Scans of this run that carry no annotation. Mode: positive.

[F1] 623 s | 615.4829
615.4780 (100), 613.8941 (11), 613.4337 (14), 611.9313 (23), 611.8962 (20), 611.4281 (13), 583.3682 (14), 579.4377 (15), 459.1912 (12), 442.1765 (11), 414.3244 (10), 387.3157 (13), 344.8534 (12), 339.1702 (12), 338.1608 (17), 307.1522 (28), 296.8159 (11), 293.2774 (10), 279.1896 (12), 265.1826 (12), 226.9508 (18), 217.1041 (21), 216.1052 (12), 213.0411 (10), 189.1263 (12), 171.1225 (12), 159.1142 (10), 112.0125 (11)

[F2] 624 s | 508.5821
508.5818 (100), 506.5662 (6), 505.3417 (6), 491.4110 (4), 468.6615 (4), 467.3462 (10), 464.3794 (7), 463.3789 (37), 461.9857 (4), 418.3821 (6), 375.3687 (4), 347.3296 (4), 346.8860 (4), 290.8220 (4), 285.1611 (5), 262.9093 (4), 241.2737 (4), 226.9538 (6), 190.9072 (4), 169.1211 (4), 161.1418 (5), 140.0822 (4), 127.0756 (4), 125.0639 (7), 119.0915 (4), 113.0980 (4), 93.0827 (4), 49.0244 (4)

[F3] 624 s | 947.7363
945.6055 (5), 945.5607 (5), 944.6115 (5), 903.7563 (7), 880.7110 (5), 584.3741 (5), 555.7965 (5), 522.6046 (8), 520.3691 (5), 487.3788 (9), 486.3669 (13), 486.2527 (5), 485.3592 (100), 481.5415 (8), 430.9137 (8), 430.3790 (6), 420.9059 (5), 409.3326 (5), 403.1748 (5), 367.0399 (5), 320.2103 (5), 298.7499 (5), 285.0334 (5), 283.2519 (5), 226.9537 (9), 193.1938 (5), 165.0895 (6), 137.0528 (6)

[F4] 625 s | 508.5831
508.5824 (100), 506.5643 (4), 505.3549 (5), 505.2704 (5), 503.5812 (6), 496.8522 (3), 492.3417 (5), 491.4235 (3), 479.3562 (4), 471.2938 (4), 464.3780 (4), 463.3813 (15), 442.8010 (4), 334.1822 (3), 327.8848 (3), 271.3344 (3), 270.3124 (4), 256.3097 (3), 242.2920 (4), 242.0473 (4), 236.8639 (4), 229.0659 (4), 211.9795 (4), 209.1175 (3), 184.8942 (4), 159.9138 (3), 158.9596 (6), 97.1002 (3)

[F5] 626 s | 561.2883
561.2912 (100), 559.6047 (24), 559.5552 (18), 559.3760 (27), 558.4294 (28), 535.3014 (42), 535.2767 (39), 534.2599 (65), 533.2588 (42), 532.2402 (40), 508.2745 (17), 507.2796 (16), 504.2424 (21), 489.2331 (17), 478.2238 (16), 462.2260 (18), 461.2237 (22), 448.2844 (17), 447.2143 (26), 446.4607 (18), 436.2556 (27), 435.2508 (49), 433.2473 (22), 433.2191 (35), 393.2260 (26), 371.7528 (19), 296.3331 (16), 267.1216 (17)

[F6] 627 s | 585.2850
585.2828 (100), 583.4495 (15), 583.2448 (8), 582.9062 (10), 582.4082 (8), 582.3203 (7), 555.2981 (9), 552.4034 (9), 539.2338 (19), 472.8451 (8), 452.3710 (9), 447.9159 (8), 445.3291 (8), 440.2405 (7), 429.3795 (7), 422.7733 (8), 397.1615 (8), 378.9085 (8), 313.2741 (7), 299.1588 (8), 292.0821 (10), 284.8212 (7), 251.1289 (8), 228.9629 (9), 197.1501 (9), 184.9832 (7), 177.1075 (8), 177.0148 (9)

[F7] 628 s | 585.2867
585.2843 (100), 583.4379 (6), 583.3623 (4), 582.8000 (6), 582.4099 (13), 578.0576 (3), 568.4554 (3), 557.0107 (3), 538.2127 (3), 488.6989 (4), 485.3738 (4), 484.2387 (5), 433.8654 (4), 397.1801 (7), 379.8191 (4), 378.9046 (4), 366.1660 (4), 354.9231 (4), 334.2137 (4), 319.2200 (4), 310.8477 (4), 282.2804 (4), 228.0901 (3), 226.9555 (4), 224.1127 (4), 201.9577 (3), 179.0674 (3), 146.9748 (4)

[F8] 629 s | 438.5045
438.5031 (100), 436.4978 (6), 436.3414 (6), 435.3456 (6), 405.4018 (6), 397.3916 (6), 394.2594 (6), 392.0888 (6), 372.1661 (8), 371.1570 (6), 365.7472 (6), 362.3446 (5), 341.3651 (6), 329.2438 (5), 325.8542 (7), 315.1436 (6), 311.8346 (6), 278.8732 (5), 264.9326 (8), 245.1155 (8), 242.8057 (6), 229.1645 (6), 215.1112 (5), 211.2578 (6), 166.9019 (5), 123.0793 (8), 121.1022 (5), 114.9360 (9)

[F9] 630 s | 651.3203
651.3182 (100), 649.4395 (12), 648.4293 (20), 647.4625 (16), 647.4262 (17), 623.2872 (12), 588.2768 (11), 586.2998 (17), 585.2767 (27), 579.2693 (20), 578.2900 (52), 561.2761 (11), 559.2695 (16), 549.2648 (10), 540.7659 (11), 531.2505 (10), 519.9208 (10), 478.2378 (11), 477.2297 (15), 435.2169 (11), 407.2246 (11), 379.9166 (10), 307.1814 (11), 253.1516 (10), 240.9209 (11), 226.1557 (10), 158.9691 (10), 137.0619 (11)

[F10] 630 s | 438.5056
438.5023 (100), 436.3473 (6), 435.3300 (6), 420.3827 (5), 401.3332 (5), 400.3463 (9), 380.8560 (6), 362.3224 (7), 360.3286 (6), 356.2785 (6), 341.3656 (9), 327.8841 (7), 321.8609 (6), 301.1727 (6), 214.0007 (5), 195.1431 (7), 185.8858 (5), 147.8159 (6), 133.0626 (6), 107.0839 (7)

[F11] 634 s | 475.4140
475.4113 (100), 473.4949 (5), 473.3859 (6), 473.3413 (9), 473.2437 (5), 472.4928 (10), 434.3473 (6), 414.3852 (5), 374.6513 (5), 367.3521 (6), 362.7773 (5), 362.3301 (6), 361.3382 (5), 336.9306 (6), 309.8805 (6), 309.2572 (6), 294.2224 (6), 290.0957 (5), 269.9391 (5), 263.1220 (6), 262.9186 (6), 260.1634 (7), 226.9467 (6), 226.0870 (6), 200.9484 (17), 184.8868 (10), 122.0944 (5), 85.9728 (6)

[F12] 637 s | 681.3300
681.3280 (100), 679.5845 (3), 679.4727 (5), 679.4059 (3), 678.5284 (5), 678.4537 (3), 677.5256 (7), 663.4353 (3), 650.3093 (4), 649.3068 (5), 616.4351 (3), 615.4999 (3), 608.3011 (4), 594.2774 (11), 593.2751 (22), 576.4438 (3), 549.2830 (10), 504.2462 (4), 503.2407 (10), 494.2672 (4), 480.2647 (7), 465.2240 (5), 367.1721 (4), 357.2065 (3), 349.1986 (3), 345.1632 (3), 342.2224 (3), 262.9181 (3)

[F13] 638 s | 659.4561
659.4571 (100), 657.4695 (23), 657.3029 (96), 656.9371 (9), 656.5027 (12), 656.4376 (11), 644.4340 (8), 594.8304 (8), 561.3547 (8), 524.8221 (11), 495.2633 (8), 349.1837 (8), 339.2855 (9), 335.2354 (8), 323.2581 (10), 322.1747 (15), 321.2251 (8), 321.1690 (25), 320.8552 (8), 320.1523 (9), 313.2772 (9), 256.1813 (9), 249.1674 (11), 235.1252 (8), 217.0919 (9), 201.1269 (8), 189.1698 (10), 184.8909 (8)

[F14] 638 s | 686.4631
686.4639 (100), 684.4770 (23), 684.4548 (14), 684.4340 (26), 684.3270 (14), 683.4779 (40), 683.4658 (27), 683.3282 (27), 682.3376 (19), 656.3058 (14), 643.2902 (20), 635.3192 (14), 550.3229 (15), 528.2119 (15), 527.2025 (21), 509.1909 (24), 469.3626 (14), 407.2722 (14), 405.2242 (22), 377.2177 (14), 362.1816 (15), 344.1988 (15), 319.1523 (20), 226.9506 (13), 179.0674 (23), 145.1035 (15), 140.9570 (17), 136.1567 (16)

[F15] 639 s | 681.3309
681.3290 (100), 679.5485 (7), 679.4634 (13), 678.5298 (8), 678.4699 (5), 677.5485 (5), 677.5035 (6), 677.4453 (6), 649.2980 (8), 609.2968 (4), 595.2814 (6), 594.2737 (3), 593.2760 (25), 565.2800 (5), 550.2902 (5), 549.2968 (3), 533.3585 (4), 503.2396 (10), 485.3653 (4), 481.2599 (4), 480.2507 (8), 470.3861 (4), 466.2316 (5), 465.2300 (6), 395.1873 (4), 235.1252 (6), 226.9514 (7), 78.9738 (4)

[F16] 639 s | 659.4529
659.4536 (100), 657.4592 (16), 657.3069 (41), 655.4653 (6), 598.5460 (6), 589.4314 (6), 567.3703 (5), 561.4236 (5), 559.4995 (6), 545.3766 (6), 525.2628 (7), 505.3788 (5), 458.8458 (5), 449.3327 (6), 403.2468 (7), 377.1985 (8), 357.2298 (6), 346.2779 (5), 321.1704 (9), 287.1607 (8), 270.1222 (5), 265.2442 (6), 263.1608 (5), 252.8746 (7), 227.9523 (6), 190.0609 (7), 152.0540 (6), 146.1275 (7)

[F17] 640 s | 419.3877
419.3883 (100), 417.2427 (5), 416.3623 (5), 409.8117 (5), 380.0528 (6), 377.3687 (7), 374.2896 (7), 355.3028 (6), 354.7928 (6), 353.0965 (7), 349.2065 (5), 332.7208 (7), 319.2065 (6), 296.1718 (5), 284.8182 (5), 279.1199 (7), 227.1928 (6), 216.9218 (8), 168.9839 (7), 167.1030 (6), 166.1626 (6), 166.0882 (6), 165.0894 (5), 163.1138 (7), 159.0691 (5), 145.9394 (5), 139.1508 (5), 139.1109 (5)

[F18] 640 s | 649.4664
649.4612 (100), 647.4505 (60), 646.5241 (8), 578.4132 (9), 563.2678 (8), 546.3163 (10), 503.3367 (8), 498.3079 (9), 447.3691 (10), 430.9048 (11), 423.3633 (8), 421.1834 (10), 419.2839 (9), 404.3223 (9), 363.2212 (9), 335.1809 (12), 332.1909 (10), 321.2474 (13), 319.1816 (8), 305.2801 (9), 294.9707 (9), 293.1549 (9), 280.1217 (9), 207.0916 (12), 195.0905 (8), 177.1209 (10), 158.9637 (13), 150.1385 (10)

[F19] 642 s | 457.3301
457.3282 (100), 455.7934 (3), 455.3411 (11), 454.4773 (3), 454.2819 (4), 426.0369 (3), 412.3520 (3), 361.3302 (3), 360.3377 (3), 355.3734 (3), 323.6700 (3), 320.8611 (5), 319.1740 (3), 252.8710 (5), 249.2587 (3), 201.0932 (4), 195.1013 (3), 190.8985 (3), 184.8890 (3), 183.1819 (3), 179.1848 (3), 177.0623 (3), 175.8805 (3), 168.1076 (3), 158.9651 (3), 157.0170 (3), 149.1351 (3), 143.0276 (3)

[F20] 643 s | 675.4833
675.4771 (100), 673.5908 (9), 673.4714 (13), 673.4097 (12), 629.9956 (11), 597.8253 (12), 577.4509 (10), 555.2092 (9), 541.9236 (10), 509.3060 (9), 503.3361 (10), 475.3501 (11), 475.2026 (10), 435.3307 (11), 419.2357 (9), 416.2711 (11), 407.2750 (12), 406.0927 (9), 404.9088 (12), 365.2150 (11), 349.2647 (10), 321.1685 (11), 263.1736 (10), 252.8698 (9), 235.1282 (14), 177.1246 (11), 177.0534 (10), 95.1000 (11)

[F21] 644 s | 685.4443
685.4374 (100), 683.4588 (15), 683.3316 (10), 682.4703 (17), 682.3371 (11), 681.4595 (11), 642.2839 (20), 617.4001 (10), 561.3745 (10), 551.0991 (10), 528.4055 (10), 493.3416 (10), 457.3163 (10), 433.3107 (11), 430.9183 (13), 375.2100 (13), 362.2580 (12), 356.1959 (11), 320.8476 (11), 310.9288 (11), 309.1695 (19), 302.1060 (13), 277.3368 (10), 226.9524 (22), 217.0806 (10), 177.0678 (10), 174.0981 (11), 133.0603 (10)

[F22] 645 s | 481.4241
481.4221 (100), 474.1834 (3), 471.3279 (3), 465.5205 (3), 465.3960 (4), 454.9357 (4), 443.3334 (3), 441.2852 (4), 438.3008 (4), 436.4984 (3), 413.7693 (3), 393.0554 (3), 343.8412 (3), 343.7821 (3), 313.1262 (4), 266.9030 (3), 256.2950 (4), 254.2859 (6), 242.2821 (3), 237.1391 (3), 234.8551 (3), 229.2793 (4), 226.2574 (4), 224.1756 (4), 206.0448 (4), 184.0342 (4), 169.0018 (4), 158.9603 (3)

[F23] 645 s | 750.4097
746.8423 (2), 713.3855 (4), 712.3815 (27), 711.3790 (60), 710.4834 (3), 710.3843 (49), 709.5029 (2), 709.3806 (100), 695.3366 (3), 694.3469 (5), 693.3478 (4), 653.3213 (2), 521.2241 (2), 362.2200 (2)

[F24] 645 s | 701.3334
701.3285 (100), 684.6248 (9), 658.2972 (9), 657.2983 (18), 656.2990 (23), 609.2353 (10), 601.2853 (10), 600.2677 (14), 599.2618 (17), 598.2389 (10), 584.2761 (9), 559.2676 (10), 557.2400 (9), 556.2477 (17), 555.2308 (9), 541.2200 (20), 539.2330 (10), 538.2371 (9), 510.1943 (9), 509.1907 (9), 498.9005 (16), 496.2124 (9), 431.9409 (9), 430.9120 (29), 362.9226 (11), 294.9375 (11), 226.9515 (25), 158.9626 (27)

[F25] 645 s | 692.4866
692.4872 (100), 689.4859 (19), 689.3285 (13), 688.4892 (15), 643.5661 (9), 605.4114 (14), 561.3932 (9), 530.1454 (9), 524.3505 (9), 510.1822 (9), 488.8710 (9), 446.4050 (11), 438.5175 (16), 437.2722 (11), 436.2447 (9), 381.2328 (9), 380.2177 (26), 349.2060 (10), 347.1782 (9), 333.8394 (9), 272.1146 (9), 261.1400 (9), 256.2677 (9), 249.1049 (9), 190.0937 (10), 161.1314 (10), 158.9659 (10), 118.1245 (9)

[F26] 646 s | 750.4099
747.8351 (3), 747.5484 (2), 746.8472 (2), 713.3873 (4), 712.3799 (17), 711.3790 (50), 710.3810 (49), 709.3782 (100), 696.3485 (3), 694.3522 (2), 693.3464 (7), 494.5524 (2)

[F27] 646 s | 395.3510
395.3501 (100), 393.3456 (5), 393.2746 (10), 393.2062 (9), 330.7620 (5), 315.3044 (6), 305.7660 (6), 288.3111 (6), 287.2745 (6), 274.2654 (5), 268.2992 (5), 264.1780 (5), 243.2150 (6), 230.2230 (6), 209.0819 (5), 190.1756 (5), 189.1641 (4), 175.1461 (5), 173.1300 (5), 167.1737 (6), 166.0928 (7), 161.1327 (9), 160.9820 (6), 149.8528 (7), 149.1296 (5), 109.1046 (9), 95.0882 (6), 52.9489 (5)

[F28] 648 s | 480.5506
480.5499 (100), 478.5316 (5), 477.3645 (5), 465.5150 (4), 464.5283 (4), 457.3533 (5), 450.3613 (6), 445.3532 (5), 442.2881 (4), 441.3052 (4), 439.3378 (5), 433.4255 (6), 428.7888 (4), 415.2757 (4), 405.3900 (7), 368.2518 (5), 330.3277 (5), 301.2065 (5), 258.2835 (3), 254.2902 (3), 247.7334 (8), 242.2846 (5), 232.2204 (4), 226.9519 (5), 175.9567 (6), 139.0775 (6)

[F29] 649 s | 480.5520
480.5473 (100), 478.3794 (4), 477.4231 (3), 475.0020 (4), 464.5452 (4), 449.5213 (4), 442.3427 (3), 442.3134 (3), 412.6922 (4), 403.3370 (4), 324.3717 (4), 310.2301 (3), 283.3178 (4), 270.3047 (4), 259.2870 (4), 256.2990 (5), 242.2878 (4), 235.0590 (4), 226.9507 (4), 226.2531 (4), 215.1519 (4), 206.0339 (4), 177.0197 (4), 160.0918 (5), 149.1300 (4), 118.0680 (5), 113.0002 (5), 107.9649 (4)

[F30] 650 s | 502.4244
502.4193 (100), 500.5143 (12), 499.4367 (7), 435.2176 (7), 434.9934 (7), 400.3845 (7), 388.8521 (10), 363.9259 (10), 346.7808 (8), 320.8602 (14), 303.7651 (8), 301.1691 (7), 296.2872 (7), 265.9668 (7), 252.8718 (12), 235.1200 (8), 228.9564 (10), 226.9515 (18), 193.1128 (8), 184.8892 (14), 182.9016 (8), 180.1396 (9), 180.1182 (7), 174.2028 (11), 158.9659 (8), 151.0833 (9), 139.0329 (8), 137.0549 (8)

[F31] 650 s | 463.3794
463.3789 (77), 461.3572 (100), 460.4549 (13), 460.3478 (22), 460.2909 (25), 442.8158 (19), 423.3153 (16), 416.0591 (14), 397.2960 (18), 396.3484 (15), 395.3601 (17), 319.1841 (15), 317.1605 (15), 289.1804 (16), 279.1855 (13), 263.1277 (16), 258.8993 (15), 245.8013 (13), 230.8577 (17), 228.9113 (15), 226.9511 (42), 218.8637 (15), 217.8814 (13), 211.0927 (12), 205.1179 (15), 158.9643 (39), 138.9602 (18), 75.9987 (23)

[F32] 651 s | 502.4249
502.4206 (100), 500.5234 (20), 500.3651 (6), 481.1906 (7), 459.8215 (6), 453.0690 (5), 435.0808 (5), 425.2234 (5), 423.3334 (5), 374.1960 (6), 363.9412 (5), 328.8068 (6), 321.8603 (6), 320.8616 (11), 292.7861 (6), 263.1258 (7), 262.8987 (5), 252.8806 (5), 227.9518 (5), 226.9486 (13), 198.0507 (6), 186.8840 (10), 185.0641 (6), 184.8851 (13), 177.1178 (7), 158.9645 (7), 128.9957 (7), 91.9815 (6)

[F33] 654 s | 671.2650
671.2677 (100), 655.2711 (33), 654.2542 (39), 653.2481 (52), 626.5120 (24), 621.2181 (34), 617.4977 (30), 617.4631 (24), 609.2264 (26), 595.2355 (49), 593.2321 (45), 589.4026 (31), 585.2526 (24), 569.5707 (27), 538.1760 (26), 521.1912 (28), 486.3824 (26), 430.9081 (36), 419.2317 (26), 362.9302 (32), 347.2962 (25), 347.2460 (25), 309.2949 (24), 266.9513 (23), 226.9525 (43), 184.8881 (24), 173.9035 (29), 158.9682 (28)

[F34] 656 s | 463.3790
461.3882 (23), 461.3534 (47), 460.3372 (26), 445.4503 (38), 425.3260 (69), 395.3419 (25), 393.2473 (27), 389.3496 (31), 375.3473 (27), 368.3851 (45), 353.2631 (26), 352.7993 (23), 332.2219 (26), 330.9787 (23), 317.3266 (24), 308.8499 (29), 293.2762 (31), 242.2792 (28), 228.9018 (24), 226.9518 (100), 219.1403 (23), 219.0931 (31), 214.2504 (34), 209.1191 (28), 207.1349 (26), 187.8576 (23), 178.9152 (36), 113.1291 (30)

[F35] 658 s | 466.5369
466.5311 (100), 464.5156 (9), 464.3781 (9), 464.2787 (3), 463.4157 (6), 463.3692 (9), 461.8888 (3), 451.4682 (3), 430.9110 (4), 429.3633 (3), 426.3550 (3), 425.3374 (4), 352.8182 (3), 346.1357 (3), 335.1597 (3), 329.7489 (3), 325.1102 (3), 286.9707 (3), 282.1260 (2), 279.2250 (3), 263.1436 (3), 262.8756 (3), 236.1493 (3), 226.9516 (5), 216.9156 (3), 175.0126 (3), 158.9855 (3), 158.9579 (4)

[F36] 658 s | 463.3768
461.4568 (22), 461.3975 (57), 461.3662 (61), 460.3534 (26), 460.2391 (32), 425.3380 (50), 421.3458 (30), 396.3598 (32), 377.8542 (35), 377.3398 (30), 362.3287 (39), 360.3613 (35), 345.8543 (34), 345.2624 (30), 294.9420 (34), 242.2778 (35), 226.9519 (99), 205.1176 (41), 190.9034 (41), 158.9628 (100), 131.9715 (32), 94.8941 (32)

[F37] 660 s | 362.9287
361.3131 (5), 361.2348 (9), 361.1942 (5), 361.1483 (4), 360.3215 (5), 360.2386 (12), 294.9360 (5), 293.2260 (6), 288.8357 (4), 279.0496 (5), 247.1641 (6), 245.0253 (4), 238.9169 (5), 227.9557 (5), 226.9522 (100), 226.2035 (5), 224.2142 (5), 217.7554 (4), 209.9120 (5), 159.9666 (5), 158.9648 (64), 156.9833 (5), 149.0236 (4), 139.1435 (4), 127.0030 (6), 119.9529 (5), 105.0708 (5), 90.9738 (5)

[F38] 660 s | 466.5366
466.5332 (100), 464.5179 (8), 464.4109 (8), 464.3777 (6), 464.2704 (5), 463.3788 (10), 462.0826 (4), 448.3118 (4), 429.3692 (5), 392.7436 (4), 392.0733 (4), 380.4170 (5), 306.2053 (4), 304.1261 (4), 268.2964 (4), 250.0796 (4), 226.9460 (4), 159.9713 (6), 158.9636 (5), 144.0745 (6), 121.1023 (4)

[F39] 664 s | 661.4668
661.4639 (100), 659.4849 (9), 659.2944 (1), 658.4944 (4), 636.2889 (1), 629.3748 (1), 625.4563 (1), 482.7459 (1), 456.8299 (2), 391.8481 (1), 389.8373 (1), 362.9270 (2), 354.8853 (1), 350.2044 (2), 349.1990 (2), 346.2353 (2), 335.1658 (1), 321.2320 (1), 319.1612 (1), 299.8437 (1), 251.1568 (1), 235.1353 (1), 226.9501 (2), 185.1371 (1), 184.8900 (1), 157.0891 (1), 145.0626 (1), 121.0648 (1)

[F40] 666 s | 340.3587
340.3551 (100), 338.3441 (9), 328.3274 (5), 315.1898 (6), 303.3040 (5), 253.7630 (5), 222.8364 (8), 216.0874 (5), 214.2103 (5), 198.1798 (6), 184.1962 (8), 144.1451 (6), 102.0992 (5)

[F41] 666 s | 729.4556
686.4279 (13), 685.4386 (12), 663.4661 (12), 662.4672 (65), 661.9174 (8), 661.4609 (100), 616.4061 (8), 592.8314 (14), 524.8152 (12), 498.3470 (8), 456.8483 (10), 388.3599 (14), 371.1818 (10), 366.9132 (8), 356.0980 (8), 350.2071 (11), 349.1979 (8), 320.8665 (13), 313.1401 (8), 295.1822 (9), 252.8855 (8), 252.7906 (8), 227.1594 (10), 226.9503 (13), 217.0863 (8), 203.1078 (8), 201.0311 (8), 158.9659 (15)

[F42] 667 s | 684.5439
684.5432 (100), 682.4620 (11), 681.6108 (14), 680.5269 (9), 621.4786 (12), 606.8796 (9), 590.4610 (28), 589.4474 (37), 535.2698 (12), 522.5853 (10), 515.2276 (12), 447.9066 (15), 380.2831 (9), 352.2418 (10), 344.1972 (10), 329.0616 (9), 319.1472 (10), 313.2705 (22), 287.9888 (9), 277.1798 (11), 261.1027 (11), 239.1766 (9), 235.1308 (10), 226.9500 (38), 213.1610 (11), 158.9631 (13), 137.0578 (9), 90.9750 (11)

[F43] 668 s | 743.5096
743.5086 (100), 741.4942 (11), 741.4059 (8), 739.5561 (7), 724.2532 (7), 723.4875 (7), 709.3730 (10), 702.8647 (9), 700.5713 (7), 700.4922 (7), 676.5010 (9), 608.8956 (9), 605.8837 (11), 540.8772 (8), 494.5717 (8), 472.9203 (10), 472.8207 (7), 468.2787 (7), 361.1954 (8), 294.9340 (7), 255.1864 (9), 249.1434 (9), 235.1293 (8), 226.9547 (11), 215.0975 (7), 193.0502 (7), 158.9670 (15), 97.0649 (9)

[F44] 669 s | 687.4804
687.4859 (100), 685.5444 (19), 685.4442 (15), 685.3716 (16), 684.5316 (15), 642.4124 (9), 590.4416 (12), 535.2666 (11), 522.6035 (9), 520.3445 (10), 494.5572 (12), 480.1326 (8), 452.5249 (9), 442.7931 (8), 407.1616 (9), 377.2263 (17), 374.9490 (10), 362.9375 (9), 349.2443 (9), 349.2011 (14), 321.1624 (11), 280.1722 (10), 250.1938 (8), 239.0563 (8), 222.9948 (9), 204.1367 (8), 185.1137 (10), 138.0638 (11)

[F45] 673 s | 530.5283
530.5263 (100), 528.5426 (8), 528.4419 (4), 527.8532 (3), 485.3719 (4), 473.3468 (2), 432.2832 (4), 400.3464 (2), 364.2376 (2), 362.9309 (6), 362.1871 (2), 361.1969 (4), 355.8912 (2), 329.2004 (3), 328.8864 (2), 316.7852 (2), 309.8940 (3), 294.9440 (2), 256.2897 (2), 247.1295 (2), 237.1817 (3), 229.7826 (2), 226.9537 (36), 219.0954 (3), 178.9077 (3), 172.8239 (2), 159.9888 (2), 158.9642 (6)

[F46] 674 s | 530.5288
530.5268 (100), 528.5443 (5), 528.3970 (3), 527.8692 (2), 527.4341 (4), 495.3694 (2), 486.3804 (2), 463.4241 (2), 462.3943 (2), 459.4374 (2), 394.8719 (2), 362.9268 (3), 361.1924 (6), 337.2221 (2), 335.2544 (5), 297.9958 (2), 294.9390 (3), 291.1638 (2), 280.1851 (3), 253.0814 (2), 238.1819 (2), 237.1846 (2), 227.2760 (2), 226.9508 (26), 203.1047 (2), 158.9628 (6), 147.0036 (2), 143.0917 (2)

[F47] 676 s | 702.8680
701.2119 (65), 700.4512 (11), 700.2278 (14), 700.1967 (12), 699.5340 (15), 699.2159 (30), 656.1931 (9), 642.2094 (12), 641.1949 (23), 639.1967 (20), 620.2940 (16), 612.1968 (9), 605.2679 (10), 566.0654 (9), 565.7765 (9), 562.2726 (14), 532.0337 (10), 519.2368 (14), 498.9005 (14), 469.3576 (10), 430.9130 (41), 371.3443 (9), 362.9232 (24), 345.1590 (9), 263.1652 (23), 226.9508 (100), 215.8208 (10), 158.9634 (31)

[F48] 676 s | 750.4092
748.5400 (7), 747.8489 (25), 746.8401 (14), 713.3885 (7), 712.3873 (19), 711.3800 (44), 710.3835 (40), 709.3766 (100), 695.3510 (8), 693.3632 (8), 666.7585 (6), 662.4895 (6), 511.3188 (6), 504.2236 (6), 503.3703 (6), 494.5598 (10), 482.9293 (6), 435.2921 (6), 388.8536 (6), 361.1403 (6), 326.2202 (5), 322.9714 (6), 319.2195 (11), 299.1959 (6), 226.9501 (10), 215.1225 (7), 200.9460 (5), 158.9630 (9)

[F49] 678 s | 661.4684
661.4636 (100), 659.4843 (67), 658.5059 (6), 632.4151 (7), 625.5665 (7), 615.4327 (9), 599.4462 (6), 566.9096 (7), 492.2164 (6), 485.3520 (6), 430.9044 (10), 405.2277 (7), 403.2442 (9), 362.9246 (9), 353.2416 (6), 351.2096 (6), 350.2007 (6), 347.2175 (7), 341.3946 (9), 331.2621 (8), 329.0705 (7), 320.8764 (6), 313.2703 (11), 310.9145 (6), 253.8739 (8), 252.8772 (9), 242.9174 (7), 226.9432 (12)

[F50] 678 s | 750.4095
748.6688 (10), 748.5249 (13), 747.8295 (27), 746.8426 (12), 728.7888 (13), 713.3992 (9), 712.3806 (23), 711.3794 (44), 711.1176 (10), 710.3833 (43), 709.3779 (100), 695.3207 (14), 619.3643 (10), 617.3648 (9), 606.7781 (11), 522.5922 (11), 496.5844 (10), 430.9203 (12), 397.3401 (9), 366.9244 (10), 362.2841 (9), 338.1990 (11), 324.9136 (10), 321.1575 (10), 273.0278 (9), 213.1192 (11), 185.1400 (11), 182.8964 (10)

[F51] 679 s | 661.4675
661.4692 (100), 659.6010 (7), 659.4875 (47), 658.6099 (7), 658.4435 (7), 592.8265 (7), 586.8497 (7), 524.8362 (10), 456.8380 (10), 442.2942 (7), 430.9283 (6), 429.7845 (8), 429.1287 (7), 405.2176 (7), 362.9318 (16), 349.2040 (22), 347.2200 (18), 342.9308 (6), 336.3285 (7), 321.1548 (6), 313.2852 (7), 271.1441 (7), 252.8838 (13), 231.9364 (8), 226.9504 (13), 203.1338 (7), 172.1161 (7), 163.0703 (6)

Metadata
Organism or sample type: Cyanobacteria
Instrument: maXis
Preparation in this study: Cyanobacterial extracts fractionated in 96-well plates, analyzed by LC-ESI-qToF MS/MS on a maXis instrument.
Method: LC-ESI-qToF MS/MS, maXis
Dataset: Cyanobacteria
